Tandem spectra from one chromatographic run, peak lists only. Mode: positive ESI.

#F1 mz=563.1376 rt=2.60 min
strong (>30%): 337.1036 543.2946 560.3232 563.1402
medium (5-30%): 89.0566 267.1615 285.0533 338.1068 365.0803 561.3436

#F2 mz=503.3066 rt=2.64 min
strong (>30%): 89.0592 133.0867 177.1116 503.3091
medium (5-30%): 87.0430 134.0894 178.1160 221.1371 283.1765 459.2788

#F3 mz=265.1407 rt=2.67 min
strong (>30%): 265.1394
medium (5-30%): 137.1019 142.0300 145.0988 159.0797 194.8391 214.9821 239.0693 247.1420 263.1241

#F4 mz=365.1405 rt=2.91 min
strong (>30%): 365.1370
medium (5-30%): 236.1375
weak (<5%): 149.0557 201.1018 218.1314 235.0988 236.1073 237.1484 363.1439 363.1875

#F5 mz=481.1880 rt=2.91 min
strong (>30%): 137.0591 421.1686
medium (5-30%): 138.0653 211.0858 285.1165 297.1125 422.1673 479.1842 479.2191 481.1876

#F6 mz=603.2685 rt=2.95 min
strong (>30%): 245.0703 263.0801 415.1646
medium (5-30%): 227.0603 416.1667 417.1704
weak (<5%): 209.0488 433.1764

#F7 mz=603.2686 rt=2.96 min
strong (>30%): 245.0692 263.0800 415.1646
medium (5-30%): 209.0485 227.0592 365.1340 416.1656 433.1690
weak (<5%): 264.0825 417.1725

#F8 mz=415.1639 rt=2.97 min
strong (>30%): 245.0690 263.0798 415.1652
medium (5-30%): 145.0643 171.0342 227.0617 323.1093 395.2167 413.2192 413.2793

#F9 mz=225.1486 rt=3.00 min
strong (>30%): 207.1390 225.1516
medium (5-30%): 109.1033 121.1019 131.0913 137.0986 148.1221 149.0934 207.1082 209.1527

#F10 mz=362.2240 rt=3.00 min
strong (>30%): 89.0594 133.0862 155.0977 163.0764 177.1135
medium (5-30%): 80.0554 102.0686 124.0805 146.0933 199.1234

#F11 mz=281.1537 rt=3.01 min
strong (>30%): 107.0499 133.0651 187.1126 268.0963 281.1514
medium (5-30%): 147.0800 158.9976 161.0962 225.0451 269.1023

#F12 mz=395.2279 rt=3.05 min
strong (>30%): 89.0608 133.0858 144.0777 166.0888 177.1084 188.1062
medium (5-30%): 155.0990 221.1418 232.1297 262.1514

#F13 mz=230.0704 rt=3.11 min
strong (>30%): 105.0334 215.0228 230.0704
medium (5-30%): 106.0372 149.0600 150.0634 163.0277 179.0016 197.0118 225.0650

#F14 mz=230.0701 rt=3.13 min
strong (>30%): 105.0333 215.0231 230.0703
medium (5-30%): 106.0377 149.0603 150.0640 160.9918 163.0275 179.0020 197.0114

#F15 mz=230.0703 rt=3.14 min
strong (>30%): 105.0333 215.0226 230.0705
medium (5-30%): 149.0606 150.0632 179.0025 181.0384 197.0125 207.0541 225.0634

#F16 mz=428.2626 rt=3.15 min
strong (>30%): 89.0593 133.0863 177.1117
medium (5-30%): 80.0543 102.0689 124.0803 146.0931 155.0999 199.1267 221.1398

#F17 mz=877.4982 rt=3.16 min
strong (>30%): 877.4982
weak (<5%): 89.0585 151.0771 296.0964 314.8760 479.1664 479.2800 873.4692 873.5416 874.5508

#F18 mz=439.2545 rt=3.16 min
strong (>30%): 233.0782
medium (5-30%): 89.0604 133.0865 144.0777 166.0914 177.1124 188.1042 221.1386
weak (<5%): 230.0700 232.1261

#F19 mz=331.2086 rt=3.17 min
strong (>30%): 149.0607 331.2088
medium (5-30%): 329.1935
weak (<5%): 105.0321 150.0650 197.0109 230.0730 233.0738 255.1111 311.1871

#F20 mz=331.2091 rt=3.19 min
strong (>30%): 149.0596 331.2081
medium (5-30%): 230.0728 301.1150 329.1952
weak (<5%): 105.0328 167.0746 227.1123 255.1146 315.1163

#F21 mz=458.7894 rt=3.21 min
strong (>30%): 89.0592 133.0849 177.1121 233.0784 251.1606
medium (5-30%): 144.0755 166.0904 199.1273 210.1185 221.1387

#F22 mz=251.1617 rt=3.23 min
strong (>30%): 251.1620
medium (5-30%): 207.0682
weak (<5%): 93.0725 108.9874 134.0591 139.1299 192.1209 209.0708 233.1258 236.1684

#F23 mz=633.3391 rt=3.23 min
strong (>30%): 630.3310 630.8356 633.3417
medium (5-30%): 133.0868 195.1223 323.1500 337.1007 622.3484 622.8478 631.3453

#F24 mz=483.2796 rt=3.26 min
strong (>30%): 89.0587 133.0866 166.0901 177.1098 188.1048
medium (5-30%): 144.0780 155.1025 210.1172 221.1364 481.2632

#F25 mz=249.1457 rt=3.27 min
strong (>30%): 249.1459
medium (5-30%): 142.9983 157.0788 236.0722 236.1060
weak (<5%): 159.0864 172.0385 183.0848 215.0207 233.0791

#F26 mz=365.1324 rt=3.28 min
strong (>30%): 365.1353
medium (5-30%): 197.0153 251.1266
weak (<5%): 105.0326 179.0048 215.0210 221.1186 265.1442 363.1521 363.1771

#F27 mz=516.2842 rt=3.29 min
strong (>30%): 516.2852
medium (5-30%): 89.0596 133.0869 188.1032 505.2927 505.7943 513.2770 513.8046 514.2731
weak (<5%): 210.1153

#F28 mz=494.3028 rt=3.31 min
strong (>30%): 89.0603 133.0849 177.1119 474.3607
medium (5-30%): 87.0435 124.0801 155.1008 199.1231 221.1379 265.1590

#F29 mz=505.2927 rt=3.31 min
strong (>30%): 89.0607 133.0879 166.0885 177.1137 188.1038 210.1169 221.1392
medium (5-30%): 144.0749 276.1576 277.1028

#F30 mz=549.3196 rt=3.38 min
strong (>30%): 337.1049
medium (5-30%): 89.0601 133.0860 177.1129 188.1028 210.1168 221.1371 232.1336 233.0781 338.1066

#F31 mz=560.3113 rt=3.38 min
strong (>30%): 560.3134
medium (5-30%): 89.0605 133.0854 166.0885 276.1559 549.3208 557.2978 557.8203 558.3234
weak (<5%): 232.1265

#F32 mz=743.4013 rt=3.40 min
strong (>30%): 89.0584 743.4092
medium (5-30%): 133.0862 177.1105 337.1062 710.4017 732.4115 740.3980 740.9135 741.4008

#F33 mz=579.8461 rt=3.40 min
strong (>30%): 89.0593 133.0862 177.1123 209.0795 337.0999 571.3318 579.8436
medium (5-30%): 188.1061 267.1577 571.8417

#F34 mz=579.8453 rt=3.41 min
strong (>30%): 89.0602 133.0867 177.1128 337.1085 339.1240 569.3486 571.3334 571.8336 579.8414
medium (5-30%): 255.2117

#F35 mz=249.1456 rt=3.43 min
strong (>30%): 249.1456
medium (5-30%): 85.0681 99.0204 117.0677 123.1153 147.1193
weak (<5%): 113.0263 121.0916 197.0128 229.1046

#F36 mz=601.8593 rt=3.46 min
strong (>30%): 89.0586 133.0881 177.1138 221.1390 243.1533 289.1078 337.1084 359.1461 593.3448 601.8588

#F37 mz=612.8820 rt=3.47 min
strong (>30%): 89.0586 133.0848 177.1080 365.1484
medium (5-30%): 167.0683 188.1030 202.0798 609.2354 611.3288 612.8795

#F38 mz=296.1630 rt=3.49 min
strong (>30%): 124.0748 125.0825 296.1631
medium (5-30%): 110.0608 126.0911 135.0450 211.1223 215.0243 283.1416 285.1606

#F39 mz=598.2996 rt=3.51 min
strong (>30%): 184.0732 598.2967
medium (5-30%): 185.0758 337.1041 359.1454 407.0545 461.2101 595.3444 596.3150 596.3557

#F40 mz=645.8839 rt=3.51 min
strong (>30%): 89.0592 133.0853 337.1044 637.3631 643.9172 645.8870
medium (5-30%): 149.0594 177.1137 283.1680 634.9125

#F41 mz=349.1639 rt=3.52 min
strong (>30%): 349.1612
medium (5-30%): 105.0350 109.0637 189.1121 255.1114 283.1060 293.1622 303.1401 336.1292 347.1785

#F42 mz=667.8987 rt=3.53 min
strong (>30%): 89.0591 133.0869 667.8924
medium (5-30%): 177.1116 222.0745 659.3840 659.8881 665.4258 665.9188 666.3734

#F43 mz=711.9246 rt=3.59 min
strong (>30%): 133.0846 161.0679 173.0960 177.1111 367.2132 481.2531 619.2898 709.4473 709.9477 711.9246

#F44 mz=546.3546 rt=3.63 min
strong (>30%): 337.1051
medium (5-30%): 156.0761 233.0780 335.1819 338.1048 492.3309 510.3270 544.3073 546.3511
weak (<5%): 319.2444

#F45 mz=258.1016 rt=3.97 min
strong (>30%): 197.0124 215.0229 258.1019
medium (5-30%): 105.0333 160.9908 163.0754 164.0790 179.0021 197.0837 206.0892

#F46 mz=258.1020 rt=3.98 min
strong (>30%): 215.0220 258.1020
medium (5-30%): 105.0336 117.0904 163.0746 164.0777 179.0013 197.0131 197.0824 206.0900

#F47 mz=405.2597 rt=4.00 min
strong (>30%): 245.1418 351.2359 369.2451 387.2514 388.2527
medium (5-30%): 217.1462 305.2283 323.2361 371.2540 389.2682

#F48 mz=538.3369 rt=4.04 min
strong (>30%): 337.2556 484.3062 485.3065 502.3195 503.3188 520.3275 538.3395
medium (5-30%): 148.0630 213.1628 319.2476

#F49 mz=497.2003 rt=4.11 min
strong (>30%): 259.0939 261.1091 497.1981
medium (5-30%): 175.1142 262.1140 317.1421 377.1563 437.1816
weak (<5%): 83.0474 133.1005

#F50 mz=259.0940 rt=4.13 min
strong (>30%): 259.0939

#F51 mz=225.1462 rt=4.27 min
strong (>30%): 225.1450
medium (5-30%): 115.0570 118.0797 128.0521 135.0789 143.0548 182.9389 190.9656 191.0673 215.1140

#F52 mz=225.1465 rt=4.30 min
strong (>30%): 225.1475
medium (5-30%): 98.9798 148.0491 151.1133 193.0972 194.1059 202.1039 203.1100 207.1394 209.1549

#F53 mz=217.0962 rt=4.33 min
strong (>30%): 105.0333 106.0360 130.9801 155.9795 157.0008 157.0899 177.0902 179.0014 190.9423 197.0267

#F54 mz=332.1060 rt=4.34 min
strong (>30%): 149.0603 332.1071
medium (5-30%): 105.0319 140.0131 150.0633 177.0285
weak (<5%): 141.0180 195.0431 197.0112 276.0387

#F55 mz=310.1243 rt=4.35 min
strong (>30%): 100.0223 116.0172 118.0328 166.9572
medium (5-30%): 197.9988 223.0195 254.0640 293.1902 293.2173 310.1266

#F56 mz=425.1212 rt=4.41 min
strong (>30%): 425.1242
medium (5-30%): 105.0323 107.0818 163.0745 173.1245 274.0658 279.1222 363.1801 423.1972 423.2424

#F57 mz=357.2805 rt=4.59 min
strong (>30%): 355.2627 357.2792
medium (5-30%): 133.1001 147.1161 157.1029 159.1183 163.0789 229.1581 247.1658 261.1857

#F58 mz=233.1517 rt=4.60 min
strong (>30%): 233.1487
medium (5-30%): 140.0389 149.0627 154.0793 177.0403 185.0672 211.0997 215.0315 224.1222 224.1494

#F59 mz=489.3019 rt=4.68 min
strong (>30%): 489.3076
medium (5-30%): 173.0945 180.1229 182.0344 205.0741 243.2831 269.1319 316.1717 474.2745 487.2694

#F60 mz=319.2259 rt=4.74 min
strong (>30%): 319.2224
medium (5-30%): 121.1176 149.0604 150.0662 209.1463 223.1106 251.0836 263.1836 277.1479 317.1389

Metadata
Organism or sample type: Homo sapiens
Instrument: maXis
Preparation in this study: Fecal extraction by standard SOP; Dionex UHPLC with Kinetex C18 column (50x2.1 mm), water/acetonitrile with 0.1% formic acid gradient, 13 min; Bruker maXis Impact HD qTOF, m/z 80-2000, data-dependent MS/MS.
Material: feces
Project: Danone fermentation study
